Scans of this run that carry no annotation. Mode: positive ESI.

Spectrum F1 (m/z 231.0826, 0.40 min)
(231.0802 100%) / (98.9721 15%) / (186.1125 13%) / (153.0472 12%) / (126.0278 11%) / (110.9898 11%) / (214.0061 10%) / (135.0302 9%) / (86.0942 9%) / (191.0949 9%) / (88.0407 8%) / (132.9596 8%) / (214.0686 8%) / (76.0234 8%) / (213.0832 8%) / (131.9723 8%) / (180.9995 8%) / (84.9594 7%) / (117.0744 7%) / (125.9641 7%) / (132.1013 7%) / (215.1019 7%) / (219.1382 7%) / (158.9103 7%) / (163.0190 7%) / (214.9445 7%) / (189.0072 7%) / (190.9910 7%)

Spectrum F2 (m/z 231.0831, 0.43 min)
(231.0834 100%) / (85.1007 13%) / (158.0165 12%) / (209.0147 11%) / (126.0579 11%) / (208.9252 11%) / (145.0903 9%) / (152.9572 9%) / (126.0432 9%) / (178.1752 9%) / (162.9882 9%) / (180.9983 8%) / (127.0847 8%) / (157.9843 8%) / (141.9617 8%) / (173.9930 8%) / (208.9705 8%) / (86.0946 8%) / (145.0738 8%) / (190.9595 8%) / (192.9839 8%) / (161.9996 7%) / (189.9242 7%) / (171.9867 7%) / (202.9600 7%) / (112.1089 7%) / (186.0377 7%) / (198.0773 7%)

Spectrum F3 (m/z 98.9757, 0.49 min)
(98.9755 100%) / (99.0597 8%)

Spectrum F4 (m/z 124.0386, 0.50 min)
(124.0402 100%) / (102.9616 6%)

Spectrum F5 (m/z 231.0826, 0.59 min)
(231.0847 100%) / (113.9636 13%) / (116.9859 13%) / (134.9695 11%) / (164.0318 11%) / (138.0671 11%) / (200.9343 10%) / (98.9736 10%) / (114.0442 9%) / (144.9827 9%) / (225.0884 9%) / (144.9564 9%) / (129.9761 8%) / (158.0131 8%) / (162.9709 8%) / (187.0880 8%) / (84.0813 8%) / (109.0990 8%) / (116.9623 8%) / (207.9833 7%) / (132.9534 7%) / (150.0499 6%) / (205.0340 5%) / (118.9396 5%) / (213.1230 5%) / (190.9622 4%)

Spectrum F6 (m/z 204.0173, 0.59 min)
(176.9808 100%) / (163.0143 64%) / (158.9750 63%) / (119.0386 60%) / (164.0264 58%) / (177.0084 46%) / (119.0232 42%) / (140.0030 42%) / (195.0092 42%) / (181.0312 40%) / (117.0499 37%) / (157.0482 37%) / (114.0910 36%) / (122.9804 35%) / (153.0043 33%) / (140.0464 31%) / (162.9857 30%) / (177.0338 30%) / (179.9760 30%) / (184.9464 30%) / (158.0077 28%) / (196.0934 28%) / (98.0650 26%) / (177.9808 24%) / (181.9767 24%) / (194.0420 24%) / (168.0670 23%) / (140.0850 22%)

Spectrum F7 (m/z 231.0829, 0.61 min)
(231.0800 100%) / (86.0976 16%) / (98.9784 8%) / (168.9234 7%) / (208.9705 6%) / (222.9595 6%) / (100.0801 6%) / (166.9836 6%) / (158.0674 5%) / (188.0011 5%) / (134.9962 5%) / (210.9644 5%) / (153.0494 5%) / (162.9690 5%) / (218.0405 4%) / (225.1048 4%) / (188.0327 4%) / (191.0007 4%) / (114.9645 4%) / (179.9857 4%) / (180.0611 4%) / (201.9836 4%) / (190.9576 4%) / (120.0642 4%) / (125.9877 4%) / (132.1027 4%) / (148.9846 4%) / (155.9677 4%)

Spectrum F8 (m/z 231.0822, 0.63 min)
(231.0796 100%) / (86.0983 20%) / (205.1430 12%) / (158.0096 12%) / (162.9672 12%) / (128.0229 11%) / (84.9592 8%) / (161.9798 8%) / (98.9741 8%) / (131.0037 8%) / (149.9591 8%) / (206.9727 7%) / (116.9880 7%) / (144.9684 7%) / (208.9687 7%) / (188.0257 6%) / (221.0289 6%) / (150.9386 6%) / (191.0195 6%) / (160.0605 3%)

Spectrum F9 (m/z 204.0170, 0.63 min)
(144.9812 100%) / (158.9747 91%) / (181.0269 91%) / (86.0951 89%) / (156.9661 84%) / (89.9651 82%) / (176.9885 78%) / (98.9759 75%) / (195.0135 75%) / (181.0034 73%) / (87.0431 69%) / (144.1036 58%) / (84.9528 56%) / (204.0153 55%) / (88.0771 53%) / (194.1026 53%) / (161.0073 51%) / (199.0094 51%) / (116.9843 47%) / (121.0137 47%) / (142.9488 44%) / (158.0115 44%) / (181.9820 44%) / (90.9488 42%) / (138.9719 42%) / (169.0471 42%) / (194.0141 42%) / (115.9806 40%)

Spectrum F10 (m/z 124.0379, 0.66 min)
(124.0391 100%) / (80.0508 19%) / (117.9068 19%)

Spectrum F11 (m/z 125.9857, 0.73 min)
(84.9603 100%) / (115.0284 12%) / (102.9709 11%) / (104.0238 10%) / (98.0185 10%) / (125.9868 8%) / (99.0423 5%)

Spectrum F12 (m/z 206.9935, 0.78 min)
(206.9930 100%) / (164.9873 39%) / (150.0541 21%) / (162.9667 18%) / (116.9869 17%) / (99.9261 15%) / (144.9632 15%) / (176.9876 13%) / (182.0076 13%) / (85.0978 12%) / (132.9462 12%) / (151.0437 12%) / (146.9752 11%) / (188.9997 11%) / (196.9674 11%) / (90.0534 10%) / (166.9652 10%) / (183.0216 10%) / (184.9799 10%) / (133.0949 9%) / (134.9757 9%) / (161.0090 8%) / (143.0003 8%) / (181.0106 7%) / (138.9893 7%) / (118.9423 5%)

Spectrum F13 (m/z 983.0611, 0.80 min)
(922.0121 100%) / (923.0160 14%) / (790.0051 11%) / (677.9836 6%) / (848.4214 5%) / (311.0898 5%) / (578.8852 5%) / (737.4333 5%) / (675.9797 4%) / (834.0161 4%)

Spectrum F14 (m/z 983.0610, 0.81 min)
(922.0038 100%) / (923.0113 17%) / (789.9901 13%) / (924.0170 8%) / (886.9396 7%) / (743.6194 6%) / (871.2639 6%) / (321.9275 5%) / (787.0087 5%) / (517.8369 5%) / (563.9768 5%) / (678.9850 5%) / (221.0871 4%) / (555.3228 4%) / (782.8733 4%) / (225.0492 4%) / (288.0064 4%) / (478.0150 4%) / (569.1822 4%) / (742.0498 4%)

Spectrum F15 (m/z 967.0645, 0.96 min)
(922.0125 100%) / (923.0008 13%) / (789.9848 11%) / (679.1662 7%) / (685.2857 7%) / (343.1931 7%) / (281.9389 6%) / (563.9603 6%) / (301.9252 6%) / (425.1139 6%) / (579.5015 6%) / (670.0199 6%) / (740.3649 6%) / (175.9825 5%) / (921.8977 5%) / (924.0049 5%) / (257.9932 5%) / (772.5297 5%) / (300.9375 5%) / (449.3756 5%) / (451.9845 5%) / (684.9269 5%) / (761.3239 5%) / (866.5953 5%) / (572.4536 4%) / (665.4089 4%) / (921.8249 4%)

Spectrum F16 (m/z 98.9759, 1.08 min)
(98.9753 100%) / (97.0123 10%)

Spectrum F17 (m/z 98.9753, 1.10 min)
(98.9751 100%) / (97.9933 6%) / (97.9684 5%) / (98.0571 4%)

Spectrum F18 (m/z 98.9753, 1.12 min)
(98.9758 100%) / (98.5131 10%) / (97.9669 6%)

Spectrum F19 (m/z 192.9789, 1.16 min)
(192.9783 100%) / (150.9687 38%) / (164.9819 23%) / (132.9539 20%) / (171.9869 17%) / (174.9698 16%) / (174.9880 16%) / (142.9549 14%) / (163.9921 12%) / (175.0931 10%) / (165.9773 9%) / (168.9800 9%) / (190.9334 9%) / (168.9477 9%) / (98.0184 9%) / (114.9495 9%) / (148.9551 9%) / (182.0402 9%) / (173.9848 8%) / (146.9975 8%) / (173.9646 7%) / (131.0030 7%) / (134.9665 7%) / (144.9837 7%) / (102.9739 7%) / (164.0359 6%) / (136.0864 6%)

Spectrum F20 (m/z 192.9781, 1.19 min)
(192.9779 100%) / (150.9683 60%) / (132.9618 44%) / (164.9866 21%) / (135.0471 16%) / (171.9890 16%) / (174.9950 13%) / (98.9758 12%) / (183.0256 10%) / (166.9795 10%) / (165.9843 9%) / (170.0490 9%) / (84.9593 7%) / (141.9514 7%) / (146.9746 7%) / (148.9758 7%) / (151.9752 7%) / (143.9565 7%) / (167.9653 5%) / (145.0151 5%)

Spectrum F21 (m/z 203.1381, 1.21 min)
(132.1016 100%) / (203.1357 79%) / (173.9853 66%) / (86.0968 26%) / (157.1358 25%) / (158.9820 24%) / (84.9612 21%) / (98.9736 21%) / (150.9762 20%) / (132.9572 20%) / (155.9749 16%) / (180.9943 14%) / (133.9588 12%) / (187.0636 11%) / (175.9829 9%) / (179.0407 9%) / (161.0158 9%) / (195.0236 9%) / (114.0241 8%) / (131.9723 8%) / (143.0698 8%) / (156.9756 8%) / (179.0275 8%) / (114.9565 8%) / (142.0519 8%) / (160.9485 8%) / (184.9694 8%) / (111.9869 8%)

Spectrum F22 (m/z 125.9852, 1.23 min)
(84.9602 100%) / (102.9708 22%)

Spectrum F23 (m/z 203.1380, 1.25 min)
(173.9840 100%) / (203.1360 94%) / (98.9768 35%) / (157.1327 33%) / (155.9719 30%) / (158.0128 24%) / (132.1008 20%) / (173.9584 15%) / (176.0110 14%) / (181.0269 12%) / (163.0057 12%) / (169.1193 12%) / (132.9582 11%) / (133.1060 11%) / (162.9903 11%) / (190.1084 11%) / (189.1273 11%) / (134.9932 10%) / (133.9876 10%) / (176.9833 10%) / (121.9690 10%) / (131.9592 9%) / (196.9608 9%) / (116.9852 9%) / (149.1311 9%) / (175.9782 9%) / (180.9841 9%) / (132.0164 9%)

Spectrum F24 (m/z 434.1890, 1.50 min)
(434.1918 100%) / (335.1614 18%) / (113.0714 15%) / (169.0951 15%) / (305.9813 15%) / (355.1916 15%) / (182.9597 14%) / (270.0205 13%) / (327.1956 13%) / (343.2070 13%) / (118.0614 12%) / (272.1316 11%) / (235.9422 11%) / (270.0967 11%) / (203.9094 10%) / (278.0750 10%) / (334.0456 10%) / (211.0632 10%) / (306.1249 10%) / (341.0642 10%) / (159.0475 9%) / (170.9061 9%) / (327.8288 9%) / (397.7992 9%) / (136.0553 9%) / (336.1685 9%) / (409.8081 9%) / (432.2784 9%)

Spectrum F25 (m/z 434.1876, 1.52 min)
(434.1867 100%) / (355.1992 16%) / (368.2346 15%) / (301.1650 15%) / (335.1677 14%) / (416.1759 12%) / (431.1288 12%) / (306.1309 11%) / (238.9780 11%) / (392.1778 10%) / (130.0833 10%) / (218.0997 10%) / (291.0280 10%) / (154.1332 9%) / (162.8562 9%) / (180.0056 9%) / (198.1561 9%) / (256.1251 9%) / (159.0602 9%) / (288.0390 9%) / (293.1070 9%) / (339.1676 9%) / (371.2422 9%) / (322.0087 8%) / (139.1248 8%) / (314.0634 8%) / (323.0149 8%) / (410.0672 8%)

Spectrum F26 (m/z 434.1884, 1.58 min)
(434.1885 100%) / (201.0669 18%) / (315.1334 11%) / (320.1006 8%) / (363.1225 7%) / (387.0983 7%) / (147.1146 7%) / (393.2033 7%) / (263.0605 6%) / (202.0937 6%) / (96.8580 6%) / (163.0498 6%) / (171.0550 6%) / (340.9660 6%) / (403.0235 6%) / (248.0550 6%) / (338.7755 6%) / (369.2146 6%) / (416.1800 6%) / (211.0791 5%) / (323.1531 5%) / (347.1552 5%) / (355.1880 5%) / (374.1667 5%) / (235.1203 5%) / (244.0643 5%) / (247.0664 5%) / (215.1096 5%)

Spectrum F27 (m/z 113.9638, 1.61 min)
(113.9643 100%) / (111.9992 15%) / (100.9451 12%)

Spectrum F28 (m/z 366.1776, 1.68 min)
(366.1790 100%) / (123.0547 97%) / (251.1145 80%) / (227.1006 24%) / (223.1159 23%) / (252.1168 21%) / (101.0725 19%) / (226.1116 14%) / (124.0554 14%) / (345.3385 14%) / (341.2373 13%) / (303.1136 11%) / (114.0570 10%) / (171.0743 10%) / (140.0856 10%) / (228.0403 10%) / (218.0470 9%) / (296.1822 9%) / (359.2270 9%) / (164.9944 9%) / (129.0506 9%) / (194.8558 9%) / (354.2609 9%) / (151.0777 8%) / (197.0538 8%) / (262.0739 8%) / (110.0382 8%) / (124.0842 8%)

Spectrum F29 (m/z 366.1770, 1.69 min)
(366.1770 100%) / (251.1117 70%) / (123.0543 68%) / (101.0717 14%) / (223.1178 13%) / (226.1171 9%) / (140.0840 8%) / (190.0182 7%) / (364.1966 7%) / (151.0181 7%) / (273.1863 6%) / (308.2535 6%) / (257.1179 6%) / (171.1435 6%) / (364.1559 6%) / (319.1024 6%) / (322.9327 5%) / (253.0301 5%) / (338.1613 5%) / (186.0772 5%) / (360.6864 5%) / (120.0794 5%) / (192.0440 5%) / (336.0615 5%) / (205.0985 5%) / (216.0917 5%) / (227.1759 5%) / (323.1747 5%)

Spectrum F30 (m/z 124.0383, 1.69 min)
(124.0370 100%) / (113.9649 24%) / (104.9912 15%) / (99.9487 13%) / (101.9621 9%) / (109.0189 7%)

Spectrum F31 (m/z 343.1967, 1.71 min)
(244.1262 100%) / (147.0761 91%) / (343.1928 52%) / (169.1310 15%) / (130.0514 14%) / (100.0801 13%) / (324.1159 13%) / (156.0748 12%) / (341.2664 12%) / (215.0833 12%) / (245.1081 12%) / (114.0547 11%) / (235.0545 11%) / (239.0585 10%) / (127.0915 10%) / (341.1979 10%) / (281.1942 10%) / (332.8475 10%) / (325.1826 9%) / (233.0574 9%) / (115.0892 9%) / (237.9963 9%) / (240.1351 9%) / (133.0575 9%) / (142.0973 9%) / (341.1629 9%) / (116.0673 8%) / (127.0450 8%)

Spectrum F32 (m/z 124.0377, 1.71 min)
(124.0407 100%) / (113.9640 19%) / (111.9887 12%)

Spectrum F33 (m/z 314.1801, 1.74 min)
(314.1802 100%) / (255.1325 10%) / (116.0721 9%) / (173.0961 6%) / (224.9930 5%) / (153.0667 5%) / (158.0779 5%) / (299.1330 5%) / (312.1641 5%) / (208.0658 5%) / (197.1282 5%) / (200.1751 5%) / (271.1678 4%) / (256.9979 4%) / (112.0727 4%) / (140.0537 4%) / (130.0857 4%) / (254.0564 4%) / (291.0845 4%) / (221.0360 3%) / (272.9826 3%) / (110.0685 3%) / (252.0732 3%) / (125.0361 3%) / (120.0795 3%) / (209.1278 3%) / (253.0591 3%) / (172.0984 3%)

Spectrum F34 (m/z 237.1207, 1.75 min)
(120.0798 100%) / (237.1241 36%) / (121.0367 17%) / (193.1035 12%) / (191.1202 11%) / (101.0736 10%) / (116.0780 10%) / (155.1188 10%) / (195.1071 10%) / (202.1329 10%) / (172.0123 9%) / (98.9745 9%) / (175.9799 9%) / (195.0105 9%) / (174.9891 9%) / (228.9630 9%) / (191.0230 8%) / (192.9843 8%) / (111.9844 8%) / (196.9601 8%) / (214.9954 8%) / (197.0239 7%) / (231.8842 7%) / (86.0886 7%) / (129.1008 7%) / (132.9627 7%) / (196.9937 7%) / (136.0490 6%)

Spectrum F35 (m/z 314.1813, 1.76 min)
(314.1805 100%) / (116.0699 13%) / (255.1297 7%) / (199.1150 5%) / (200.1749 5%) / (182.1003 4%) / (147.0741 3%) / (292.0406 3%) / (167.1160 3%) / (100.0720 3%) / (157.1021 3%) / (197.1286 2%) / (127.0880 2%) / (156.0737 2%) / (215.1383 2%) / (274.0323 2%) / (213.1242 2%) / (297.1449 2%) / (289.7666 2%) / (186.0808 2%) / (237.1283 2%) / (224.1533 2%) / (137.9904 2%) / (252.1074 2%) / (184.0632 2%) / (200.0325 2%) / (244.0265 2%) / (304.1491 2%)

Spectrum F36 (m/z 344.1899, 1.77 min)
(344.1904 100%) / (199.1116 14%) / (215.1405 13%) / (216.0951 10%) / (116.0690 9%) / (115.0868 9%) / (178.0565 8%) / (209.0956 8%) / (342.1775 8%) / (142.0909 7%) / (247.1393 7%) / (325.1554 7%) / (326.1789 7%) / (342.0942 7%) / (127.0863 7%) / (241.1204 7%) / (284.0487 7%) / (84.0807 7%) / (130.0481 7%) / (215.0470 7%) / (191.1101 6%) / (192.0064 6%) / (214.0407 6%) / (286.1488 6%) / (153.1084 6%) / (166.0350 6%) / (189.1301 6%) / (86.0949 6%)

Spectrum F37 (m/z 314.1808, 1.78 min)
(314.1801 100%) / (116.0713 19%) / (255.1333 15%) / (142.0976 10%) / (215.1395 8%) / (292.0428 7%) / (312.1608 5%) / (217.1304 5%) / (244.0175 5%) / (84.0825 4%) / (175.1236 4%) / (120.0691 4%) / (304.1760 4%) / (110.0681 3%) / (155.1208 3%) / (173.0905 3%) / (185.0946 3%) / (102.0516 3%) / (200.1560 3%) / (273.9095 3%) / (262.1705 3%) / (297.1349 3%) / (127.0960 3%) / (256.1313 3%) / (312.2974 3%) / (245.8723 3%) / (299.0908 3%) / (129.0884 3%)

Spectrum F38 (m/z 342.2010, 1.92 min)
(342.2026 100%) / (185.0690 31%) / (116.0692 31%) / (296.1934 27%) / (239.1407 26%) / (340.1626 25%) / (237.0393 25%) / (227.0974 21%) / (203.0297 21%) / (187.1110 20%) / (233.0744 19%) / (147.0366 19%) / (250.0447 19%) / (309.1371 19%) / (208.7734 19%) / (294.0460 19%) / (300.1526 18%) / (327.1940 18%) / (309.6636 18%) / (340.0497 18%) / (326.1606 17%) / (157.1319 16%) / (166.1204 15%) / (320.6725 15%) / (322.1245 15%) / (335.0744 15%) / (164.8742 15%) / (211.1111 15%)

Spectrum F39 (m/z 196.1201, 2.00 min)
(173.9839 100%) / (120.0795 97%) / (196.1208 56%) / (155.9733 51%) / (147.1134 18%) / (111.9865 16%) / (121.0841 14%) / (132.9581 14%) / (130.0872 7%) / (142.9551 7%) / (191.9937 6%) / (154.9666 6%) / (130.9635 5%) / (172.9832 5%) / (174.9879 5%) / (84.0810 5%) / (152.9404 4%) / (145.0990 4%) / (150.0869 4%) / (186.0503 4%)

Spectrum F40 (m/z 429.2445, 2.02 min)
(429.2451 100%) / (409.2206 10%) / (215.1376 8%) / (427.2271 7%) / (225.0836 6%) / (316.1528 6%) / (211.1069 5%) / (211.1460 5%) / (197.0873 5%) / (243.0971 5%) / (412.2224 5%) / (217.1171 4%) / (338.1696 4%) / (179.0776 4%) / (239.1021 4%) / (410.2272 3%) / (183.1116 3%) / (370.1945 3%) / (183.1496 3%) / (144.1036 2%) / (356.1814 2%) / (164.0666 2%) / (361.1006 2%) / (169.0952 2%) / (256.1315 2%) / (314.1752 2%) / (173.1317 2%) / (281.1247 2%)

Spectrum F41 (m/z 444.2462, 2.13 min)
(444.2396 100%) / (199.1421 18%) / (244.1277 13%) / (183.1114 12%) / (171.1131 12%) / (86.0979 11%) / (159.0727 11%) / (442.2450 11%) / (434.2180 10%) / (368.1542 10%) / (228.1370 10%) / (140.0709 9%) / (343.1961 9%) / (199.1050 9%) / (380.6641 9%) / (296.1314 9%) / (245.1111 8%) / (330.1105 8%) / (369.2120 8%) / (371.0872 8%) / (428.2493 8%) / (268.1669 8%) / (401.1923 8%) / (327.2033 8%) / (388.8531 8%) / (424.2083 8%) / (425.1338 8%) / (217.1323 7%)

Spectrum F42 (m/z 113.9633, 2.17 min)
(113.9647 100%) / (90.9470 42%) / (96.0106 19%) / (100.9375 16%) / (102.9539 6%)

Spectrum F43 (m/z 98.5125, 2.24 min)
(87.0045 100%) / (96.0095 91%) / (97.0087 28%) / (80.0509 27%)

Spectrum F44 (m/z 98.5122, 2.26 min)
(87.0049 100%) / (96.0095 69%) / (90.9538 14%) / (95.0127 13%) / (82.9992 13%)

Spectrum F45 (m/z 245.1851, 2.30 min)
(245.1873 100%) / (86.0964 65%) / (129.0892 12%) / (176.0327 10%) / (150.0853 9%) / (238.1118 8%) / (134.9391 7%) / (204.8604 7%) / (136.9910 7%) / (191.1109 7%) / (198.1218 7%) / (155.0528 7%) / (183.1470 7%) / (205.1012 7%) / (169.0390 6%) / (134.0740 6%) / (172.1364 6%) / (227.0889 6%) / (236.2027 6%) / (87.0982 5%) / (199.1121 5%) / (223.0092 5%) / (225.1109 5%) / (174.1008 5%) / (240.1325 5%) / (150.0629 4%) / (85.0346 4%) / (158.0941 4%)

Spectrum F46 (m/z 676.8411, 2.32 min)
(231.1329 100%) / (232.1356 27%) / (180.0653 17%) / (299.1305 16%) / (435.1794 16%) / (674.3320 16%) / (215.1396 15%) / (156.0680 14%) / (233.1234 14%) / (494.5853 14%) / (186.0884 13%) / (255.1381 13%) / (510.2667 13%) / (273.1072 13%) / (251.1075 12%) / (376.1545 12%) / (490.0669 12%) / (464.1688 11%) / (495.0089 11%) / (534.1731 11%) / (442.0559 11%) / (452.4573 11%) / (488.8092 11%) / (548.1033 11%) / (128.0693 11%) / (231.0612 11%) / (434.6989 11%) / (464.4985 11%)

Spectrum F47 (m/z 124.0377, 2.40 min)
(124.0396 100%) / (113.9596 22%) / (108.8714 11%)

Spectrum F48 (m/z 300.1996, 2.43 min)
(300.1958 100%) / (193.1360 38%) / (202.1083 37%) / (156.1037 32%) / (143.0928 25%) / (86.0979 25%) / (123.1171 24%) / (159.0628 20%) / (254.1497 16%) / (283.1639 14%) / (184.0958 14%) / (116.0718 13%) / (131.0834 13%) / (216.1181 12%) / (84.0829 12%) / (168.0105 10%) / (271.1366 10%) / (159.0868 9%) / (192.8434 9%) / (123.0831 9%) / (126.0395 9%) / (154.9862 9%) / (170.0612 8%) / (254.0855 8%) / (85.0661 8%) / (245.1474 8%) / (99.0432 8%) / (107.0898 8%)

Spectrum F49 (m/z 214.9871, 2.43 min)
(209.9833 100%) / (191.9699 73%) / (173.9623 60%) / (192.9787 24%) / (174.9643 23%) / (150.9669 22%) / (149.9702 21%) / (214.9853 20%) / (132.9600 17%) / (211.0526 17%) / (137.0543 15%) / (187.1259 15%) / (169.0686 15%) / (189.1181 14%) / (133.9247 12%) / (141.9548 12%) / (167.9426 11%) / (191.0252 11%) / (113.0515 11%) / (151.9700 11%) / (207.0801 11%) / (102.9709 10%) / (111.0401 10%) / (151.0711 9%) / (191.7864 9%) / (133.9595 9%) / (131.0008 8%) / (126.9744 5%)

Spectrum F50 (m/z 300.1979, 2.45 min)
(216.1162 100%) / (189.0874 75%) / (123.1240 69%) / (263.1251 69%) / (193.1295 67%) / (90.1259 62%) / (184.0968 56%) / (229.0179 56%) / (256.2649 56%) / (143.0944 50%) / (281.8782 50%) / (86.0949 47%) / (170.0475 47%) / (215.0234 47%) / (263.0937 47%) / (281.9782 47%) / (241.0870 45%) / (159.0676 44%) / (203.1563 44%) / (197.0504 42%) / (290.1372 42%) / (116.0703 41%) / (156.0978 41%) / (257.0670 41%) / (203.0910 39%) / (181.1276 37%) / (185.0522 37%) / (243.1531 37%)

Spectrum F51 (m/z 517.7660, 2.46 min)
(230.1127 100%) / (403.2148 14%) / (515.2499 13%) / (515.7398 13%) / (379.1929 12%) / (498.4977 12%) / (239.1106 11%) / (86.0979 11%) / (354.1553 11%) / (110.0713 11%) / (386.1513 10%) / (407.1892 10%) / (213.0866 10%) / (211.1118 10%) / (212.1093 9%) / (246.1495 9%) / (464.1956 9%) / (239.0838 9%) / (354.0381 8%) / (371.0571 8%) / (116.0705 8%) / (291.0950 8%) / (142.9452 8%) / (266.0189 8%) / (183.1434 7%) / (298.0855 7%) / (286.1262 7%) / (465.1782 7%)

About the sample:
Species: Mus musculus
Mass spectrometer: maXis
Antibiotics: none
Method: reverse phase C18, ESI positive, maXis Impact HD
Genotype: wild type
Treatment: high-fat diet
Health: NASH, obesity, HCC
Time: 11 months
Strain: C57Bl/6
Material: feces
Extract: ethanol-water (9:1)
Project: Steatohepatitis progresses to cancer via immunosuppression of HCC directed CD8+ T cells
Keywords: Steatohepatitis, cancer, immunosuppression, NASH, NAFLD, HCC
